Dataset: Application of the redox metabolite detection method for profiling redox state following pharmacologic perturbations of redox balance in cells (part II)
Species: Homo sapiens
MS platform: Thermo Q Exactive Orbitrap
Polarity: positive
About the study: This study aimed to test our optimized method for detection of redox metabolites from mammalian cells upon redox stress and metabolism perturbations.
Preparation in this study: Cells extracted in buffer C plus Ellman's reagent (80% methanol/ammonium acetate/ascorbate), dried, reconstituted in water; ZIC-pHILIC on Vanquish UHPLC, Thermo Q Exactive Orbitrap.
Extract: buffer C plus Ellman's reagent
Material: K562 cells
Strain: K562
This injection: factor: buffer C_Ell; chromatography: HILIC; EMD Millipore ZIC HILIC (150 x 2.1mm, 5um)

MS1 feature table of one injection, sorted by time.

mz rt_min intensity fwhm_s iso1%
426.205 4.78 7.7e5 11 -
410.173 4.78 7.6e5 8 -
107.049 4.78 6.7e5 15 -
128.101 4.78 4.2e5 15 -
111.081 4.78 3.8e5 8 -
171.103 4.78 3.8e5 11 -
168.011 4.78 3.5e5 36 -
174.058 4.78 3.4e5 13 -
119.073 4.78 2.9e5 8 -
572.084 4.78 2.8e5 11 -
140.079 4.78 1.3e5 8 -
167.083 4.81 1.2e6 13 -
118.065 4.81 1.1e6 13 -
289.055 4.81 7.1e5 13 -
121.078 4.81 6.5e5 13 -
732.553 4.81 4.7e5 49 -
77.038 4.81 4.2e5 8 -
319.019 4.81 3.9e5 25 -
166.143 4.81 3.7e5 15 -
240.123 4.81 3.7e5 11 -
166.063 4.81 3.3e5 8 -
120.067 4.81 2.5e5 6 -
120.095 4.81 2.3e5 11 -
334.113 4.81 2.1e5 11 -
170.081 4.81 2.1e5 17 -
594.030 4.81 2.0e5 8 -
100.112 4.81 1.9e5 8 -
125.097 4.81 1.9e5 11 -
454.134 4.81 1.7e5 8 -
86.060 4.85 1.1e6 6 -
120.086 4.85 9.7e5 13 -
175.110 4.85 9.6e5 15 -
88.076 4.85 4.3e5 70 -
190.086 4.85 4.1e5 15 -
298.114 4.85 3.0e5 17 -
120.115 4.85 2.9e5 15 -
346.160 4.85 2.9e5 17 -
121.065 4.85 2.7e5 11 -
367.005 4.85 2.4e5 32 -
308.117 4.85 1.7e5 6 -
125.071 4.85 1.4e5 28 -
360.362 4.85 1.4e5 71 -
337.031 4.89 1.0e6 28 -
126.022 4.89 3.4e5 13 -
255.097 4.89 2.3e5 17 -
189.123 4.89 1.8e5 19 -
703.573 4.89 1.6e5 43 -
143.154 4.89 1.5e5 23 -
335.032 4.89 9.1e4 26 -
276.143 4.92 9.2e5 21 -
421.959 4.92 3.0e5 40 -
762.590 4.92 2.9e5 66 -
391.283 4.92 1.9e5 70 -
313.175 4.92 1.8e5 38 -
447.973 4.92 1.5e5 13 -
192.086 4.92 1.5e5 13 -
532.439 4.92 9.1e4 49 -
664.460 4.92 8.8e4 9 -
84.509 4.92 7.0e4 13 -
90.658 4.92 6.6e4 23 -
84.507 4.92 6.3e4 9 -
200.091 4.96 4.7e5 26 -
112.050 4.96 3.6e5 6 -
381.110 4.96 2.1e5 21 -
339.344 4.96 1.8e5 55 -
475.952 4.96 1.6e5 19 -
417.996 4.96 1.4e5 15 -
418.990 4.96 1.4e5 21 -
446.980 4.96 1.3e5 17 -
263.160 4.96 1.3e5 19 -
383.217 4.96 1.1e5 26 -
257.149 4.96 1.1e5 9 -
241.107 4.96 9.7e4 15 -
338.018 4.96 9.6e4 28 -
219.134 4.96 8.9e4 11 -
812.975 4.96 8.6e4 11 -
72.081 4.96 8.1e4 13 -
144.065 4.99 6.7e5 19 -
156.065 4.99 4.8e5 15 -
491.983 4.99 3.2e5 19 -
345.086 4.99 3.1e5 30 -
395.126 4.99 2.8e5 21 -
139.098 4.99 2.8e5 15 -
90.548 4.99 2.5e5 38 -
172.097 4.99 2.2e5 43 -
440.184 4.99 2.1e5 21 -
174.076 4.99 2.1e5 15 -
90.546 4.99 1.9e5 38 -
302.123 4.99 1.6e5 17 -
610.182 4.99 1.1e5 45 49
474.009 4.99 1.0e5 19 -
459.975 4.99 9.9e4 13 -
147.092 4.99 8.3e4 13 -
538.163 4.99 7.2e4 13 -
182.048 5.03 5.3e5 45 -
436.931 5.03 4.3e5 38 -
448.363 5.03 1.8e5 30 -
418.937 5.03 1.5e5 17 -
426.169 5.03 1.4e5 21 -
272.160 5.03 9.9e4 19 -
482.404 5.03 9.4e4 17 -
874.898 5.03 8.7e4 26 -
195.101 5.03 8.1e4 13 -
201.087 5.06 3.8e5 36 -
218.102 5.06 2.1e5 21 -
383.399 5.06 1.1e5 13 -
537.166 5.06 1.1e5 23 -
335.192 5.06 7.3e4 11 -
368.424 5.06 6.4e4 13 -
182.165 5.06 6.0e4 9 -
188.092 5.10 2.7e5 28 -
440.267 5.10 1.9e5 34 -
382.033 5.10 1.9e5 26 -
148.060 5.10 1.8e5 32 -
428.274 5.10 1.4e5 23 -
161.038 5.10 1.4e5 23 -
496.938 5.10 1.3e5 28 -
557.009 5.10 9.6e4 15 -
437.934 5.10 9.4e4 11 -
90.659 5.10 8.3e4 17 -
98.984 5.10 8.2e4 11 -
290.134 5.10 8.2e4 15 -
358.295 5.10 5.4e4 11 -
123.092 5.13 1.3e5 47 -
185.165 5.13 1.1e5 21 -
372.065 5.13 1.0e5 17 -
358.233 5.13 9.8e4 17 -
217.154 5.13 9.7e4 13 -
400.243 5.13 9.1e4 17 -
168.065 5.13 8.7e4 21 -
183.068 5.13 8.3e4 9 -
127.123 5.13 8.2e4 15 -
263.168 5.13 8.2e4 15 -
365.996 5.13 6.7e4 15 -
312.228 5.13 6.6e4 11 -
178.086 5.17 4.3e5 17 -
301.048 5.17 3.5e5 34 -
330.059 5.17 1.2e5 17 -
285.200 5.17 1.2e5 21 -
139.050 5.17 8.3e4 21 -
436.342 5.17 8.0e4 11 -
304.248 5.17 7.1e4 19 -
369.212 5.17 6.3e4 11 -
151.112 5.17 5.6e4 9 -
262.164 5.20 6.2e5 26 -
427.073 5.20 2.3e5 26 -
137.046 5.20 1.9e5 15 -
374.062 5.20 1.0e5 21 -
177.113 5.20 9.8e4 15 -
164.044 5.20 9.3e4 9 -
502.374 5.20 4.8e4 9 -
148.097 5.24 5.5e5 15 -
89.071 5.24 1.2e5 13 -
120.056 5.24 1.1e5 23 -
163.075 5.24 8.1e4 21 -
81.017 5.24 7.5e4 15 -
125.090 5.28 3.0e5 81 -
734.567 5.28 2.6e5 73 -
356.279 5.28 2.5e5 96 -
187.126 5.28 2.3e5 226 -
273.157 5.28 2.1e5 11 -
328.011 5.28 1.8e5 138 -
242.113 5.28 1.7e5 26 -
512.206 5.28 1.7e5 17 -
205.086 5.28 1.4e5 56 -
191.164 5.28 1.4e5 53 -
600.001 5.28 1.2e5 26 -
526.221 5.28 1.1e5 9 -
217.097 5.28 1.0e5 13 -
444.331 5.28 1.0e5 53 -
228.123 5.28 9.9e4 51 -
336.325 5.28 6.8e4 13 -
132.095 5.31 7.5e5 13 -
419.315 5.31 7.2e5 260 -
786.599 5.31 6.3e5 73 -
172.116 5.31 6.0e5 41 -
126.066 5.31 5.3e5 17 -
788.614 5.31 5.2e5 73 -
435.938 5.31 4.8e5 40 -
132.061 5.31 4.6e5 13 -
271.038 5.31 3.6e5 32 -
852.887 5.31 3.5e5 21 -
138.102 5.31 3.5e5 68 -
132.112 5.31 3.5e5 13 -
194.117 5.31 2.6e5 66 -
158.154 5.31 2.6e5 144 -
758.568 5.31 2.5e5 47 -
132.089 5.31 2.3e5 13 -
279.158 5.31 2.1e5 146 -
237.196 5.31 2.0e5 56 -
706.536 5.31 1.9e5 43 -
240.142 5.31 1.8e5 40 -
747.608 5.31 1.8e5 43 -
163.086 5.31 1.8e5 13 -
236.149 5.31 1.7e5 23 -
183.078 5.31 1.5e5 64 -
469.436 5.31 1.4e5 17 -
184.073 5.31 1.3e5 32 -
183.113 5.31 1.3e5 9 -
560.415 5.31 1.3e5 17 -
172.152 5.31 1.2e5 49 -
620.435 5.31 1.2e5 30 -
142.086 5.31 1.1e5 51 -
154.086 5.31 1.1e5 26 -
172.169 5.31 9.9e4 28 -
477.151 5.31 8.9e4 23 -
244.118 5.31 8.8e4 15 -
350.002 5.31 8.2e4 32 -
84.508 5.31 7.2e4 11 -
92.989 5.31 7.1e4 17 -
630.048 5.35 1.1e6 32 23
258.108 5.35 8.4e5 15 -
133.099 5.35 8.3e5 15 -
202.180 5.35 8.2e5 148 -
245.149 5.35 6.6e5 17 -
186.076 5.35 5.3e5 26 -
129.066 5.35 4.7e5 13 -
199.180 5.35 4.7e5 237 -
227.139 5.35 4.5e5 55 -
136.076 5.35 4.0e5 17 -
782.960 5.35 3.6e5 30 -
187.108 5.35 3.3e5 19 -
228.195 5.35 3.2e5 187 -
146.060 5.35 3.1e5 15 -
243.170 5.35 3.0e5 11 -
87.093 5.35 2.8e5 9 -
184.181 5.35 2.6e5 122 -
554.335 5.35 2.5e5 13 -
208.064 5.35 2.4e5 26 -
114.055 5.35 2.3e5 45 -
83.060 5.35 1.9e5 58 -
120.044 5.35 1.9e5 15 -
140.070 5.35 1.7e5 15 -
178.107 5.35 1.7e5 9 -
235.169 5.35 1.5e5 26 -
236.124 5.35 1.5e5 11 -
201.123 5.35 1.4e5 56 -
514.312 5.35 1.3e5 17 -
208.169 5.35 1.3e5 49 -
74.060 5.35 1.3e5 36 -
234.185 5.35 1.3e5 49 -
94.065 5.35 1.1e5 15 -
150.055 5.35 1.1e5 23 -
193.133 5.35 1.1e5 30 -
325.143 5.35 1.0e5 19 -
611.183 5.35 9.1e4 13 -
458.102 5.35 9.1e4 15 -
124.039 5.35 6.0e4 9 -
221.092 5.38 9.4e5 15 13
92.110 5.38 8.1e5 15 -
111.055 5.38 6.5e5 15 -
136.062 5.38 5.1e5 88 -
144.982 5.38 4.9e5 90 -
313.142 5.38 4.7e5 21 -
425.300 5.38 3.9e5 19 -
746.604 5.38 3.2e5 73 -
787.603 5.38 3.1e5 77 -
386.989 5.38 2.8e5 19 -
433.331 5.38 2.5e5 86 -
231.074 5.38 2.4e5 15 -
789.618 5.38 2.2e5 38 -
805.944 5.38 2.2e5 23 60
115.123 5.38 2.1e5 30 -
733.556 5.38 2.1e5 40 -
808.554 5.38 2.1e5 75 -
157.133 5.38 1.9e5 60 -
131.896 5.38 1.8e5 11 -
560.045 5.38 1.8e5 17 -
86.118 5.38 1.7e5 13 -
138.116 5.38 1.7e5 13 -
252.101 5.38 1.7e5 13 -
358.197 5.38 1.6e5 19 -
174.112 5.38 1.6e5 13 -
174.055 5.38 1.6e5 13 -
517.421 5.38 1.5e5 15 -
138.122 5.38 1.4e5 11 -
744.588 5.38 1.2e5 45 -
922.622 5.38 1.2e5 9 -
177.113 5.38 1.2e5 26 -
432.237 5.38 1.2e5 11 -
854.886 5.38 1.2e5 17 -
444.270 5.38 1.1e5 28 -
509.217 5.38 1.0e5 30 -
159.117 5.38 9.5e4 58 -
90.091 5.38 9.4e4 15 -
784.959 5.38 8.2e4 9 -
132.109 5.42 3.5e5 13 -
226.180 5.42 3.0e5 94 -
166.053 5.42 2.9e5 17 -
252.997 5.42 1.5e5 60 -
251.185 5.42 1.4e5 30 -
482.404 5.42 1.3e5 13 -
664.461 5.42 1.3e5 41 -
399.250 5.42 1.3e5 49 -
814.629 5.42 1.2e5 9 -
227.175 5.42 1.1e5 53 -
853.889 5.42 1.0e5 32 -
720.588 5.42 9.7e4 19 -
447.347 5.42 9.6e4 36 -
132.108 5.45 1.0e6 13 -
804.942 5.45 5.2e5 30 -
195.123 5.45 4.3e5 224 -
332.331 5.45 2.9e5 90 26
121.072 5.45 2.7e5 9 -
113.107 5.45 2.6e5 148 -
320.133 5.45 2.3e5 17 -
122.096 5.45 1.8e5 60 -
205.119 5.45 1.8e5 15 -
259.103 5.49 1.0e6 17 13
217.118 5.49 2.4e5 49 -
298.096 5.49 1.9e5 90 -
199.169 5.49 1.6e5 60 -
438.378 5.49 1.2e5 49 -
460.269 5.49 9.9e4 11 -
204.087 5.49 9.3e4 9 -
169.133 5.49 8.9e4 9 -
116.107 5.49 8.5e4 13 -
76.356 5.49 5.3e4 9 -
227.086 5.52 1.6e5 15 -
836.584 5.52 1.1e5 11 -
304.248 5.52 7.5e4 13 -
204.115 5.56 7.7e5 13 -
339.263 5.56 7.0e5 19 21
173.092 5.56 4.8e5 30 -
76.076 5.56 4.3e5 13 -
204.111 5.56 3.3e5 21 -
216.098 5.56 3.2e5 17 -
155.081 5.56 3.1e5 17 -
408.971 5.56 2.7e5 32 -
239.148 5.56 2.7e5 159 -
210.196 5.56 1.9e5 99 -
442.036 5.56 1.6e5 9 -
374.062 5.56 1.0e5 21 -
294.054 5.56 9.7e4 19 -
560.470 5.56 9.4e4 15 -
206.048 5.56 8.7e4 13 -
436.341 5.56 8.1e4 17 -
198.113 5.56 6.4e4 13 -
850.564 5.56 5.4e4 11 -
228.097 5.60 9.7e5 39 -
284.196 5.60 9.3e5 19 -
202.119 5.60 5.1e5 21 14
205.120 5.60 3.9e5 9 -
266.088 5.60 3.1e5 17 -
139.123 5.60 2.7e5 62 -
431.384 5.60 2.0e5 19 -
428.275 5.60 1.9e5 60 -
100.112 5.60 1.8e5 51 -
421.335 5.60 1.6e5 131 -
532.384 5.60 1.5e5 49 -
102.091 5.60 1.3e5 15 -
372.065 5.60 1.2e5 15 -
358.233 5.60 1.2e5 19 -
464.373 5.60 1.1e5 17 -
526.431 5.60 9.1e4 11 -
168.011 5.60 8.6e4 15 -
690.215 5.60 6.1e4 11 -
200.184 5.60 5.3e4 9 -
130.086 5.63 8.5e5 6 -
145.049 5.63 5.1e5 19 -
185.165 5.63 1.0e5 11 -
440.267 5.63 1.0e5 15 -
333.334 5.63 7.9e4 9 -
116.071 5.67 4.3e5 19 -
300.120 5.67 3.2e5 19 -
177.058 5.67 2.2e5 21 -
84.044 5.67 1.7e5 15 -
710.198 5.67 1.3e5 24 -
158.096 5.67 1.2e5 53 -
172.060 5.67 9.0e4 11 -
253.129 5.67 8.9e4 11 -
100.076 5.67 8.0e4 9 -
168.090 5.67 7.8e4 13 -
456.916 5.67 7.6e4 19 -
429.197 5.67 5.5e4 11 -
420.331 5.70 5.7e5 410 -
284.098 5.70 2.9e5 26 -
826.923 5.70 1.6e5 15 -
350.181 5.70 1.5e5 19 -
229.101 5.70 1.4e5 24 -
261.120 5.70 8.0e4 9 -
157.170 5.70 5.6e4 9 -
194.084 5.74 8.1e5 32 -
160.097 5.74 3.5e5 17 -
858.895 5.74 2.6e5 47 -
177.127 5.74 2.3e5 235 -
371.236 5.74 2.2e5 19 -
252.101 5.74 1.7e5 21 -
193.155 5.74 1.6e5 9 -
106.086 5.74 1.5e5 11 -
330.008 5.74 1.5e5 144 -
488.357 5.74 1.3e5 47 -
178.122 5.74 1.1e5 13 -
154.086 5.74 1.0e5 21 -
175.119 5.74 8.9e4 21 -
120.055 5.74 8.8e4 28 -
426.303 5.74 8.2e4 13 -
91.054 5.74 6.7e4 15 -
132.106 5.77 1.0e6 17 -
112.050 5.77 7.0e5 15 -
